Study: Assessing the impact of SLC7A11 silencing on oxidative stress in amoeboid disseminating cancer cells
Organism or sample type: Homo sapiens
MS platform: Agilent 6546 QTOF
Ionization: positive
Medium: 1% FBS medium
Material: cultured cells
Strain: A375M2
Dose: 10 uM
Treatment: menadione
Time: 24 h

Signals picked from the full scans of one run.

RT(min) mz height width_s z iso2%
4.45 280.090 9.7e3 24 - -
4.45 502.925 7.8e3 20 - -
4.47 307.019 5.7e3 15 - -
4.49 414.995 2.5e4 24 - -
4.49 436.976 1.2e4 26 1 -
4.49 610.083 7.8e3 10 1 -
4.50 458.959 6.5e3 21 - -
4.52 322.075 1.4e4 15 1 -
4.52 366.038 9.7e3 17 - -
4.52 360.022 8.9e3 21 - -
4.52 239.042 7.8e3 28 - -
4.52 245.059 6.1e3 8 - -
4.52 399.018 5.7e3 23 1 -
4.54 452.942 1.0e4 21 - -
4.54 194.043 6.3e3 15 - -
4.54 560.100 5.4e3 13 - -
4.55 535.984 8.4e3 47 - -
4.59 129.138 2.0e4 31 - -
4.59 112.111 1.7e4 33 1 -
4.60 328.269 2.3e4 41 - -
4.60 278.905 6.2e3 38 - -
4.65 254.185 1.5e4 28 - -
4.74 236.908 5.4e3 14 - -
4.77 253.089 5.3e3 16 - -
4.82 258.880 8.1e3 32 - -
4.87 117.930 9.6e3 122 - -
4.90 118.927 6.2e3 131 - -
4.90 252.864 5.9e3 87 - -
4.92 236.898 3.2e4 134 - -
4.92 456.825 7.7e3 80 - -
4.95 340.268 1.2e4 5 1 -
4.95 348.068 1.1e4 5 - -
4.95 218.888 1.0e4 93 - -
4.95 137.045 5.5e3 4 - -
4.97 484.274 1.8e4 4 1 -
4.97 152.055 1.0e4 6 - -
4.99 212.052 8.2e3 42 - -
4.99 466.986 7.1e3 46 - -
4.99 212.878 6.9e3 58 - -
5.00 195.111 1.3e4 6 - -
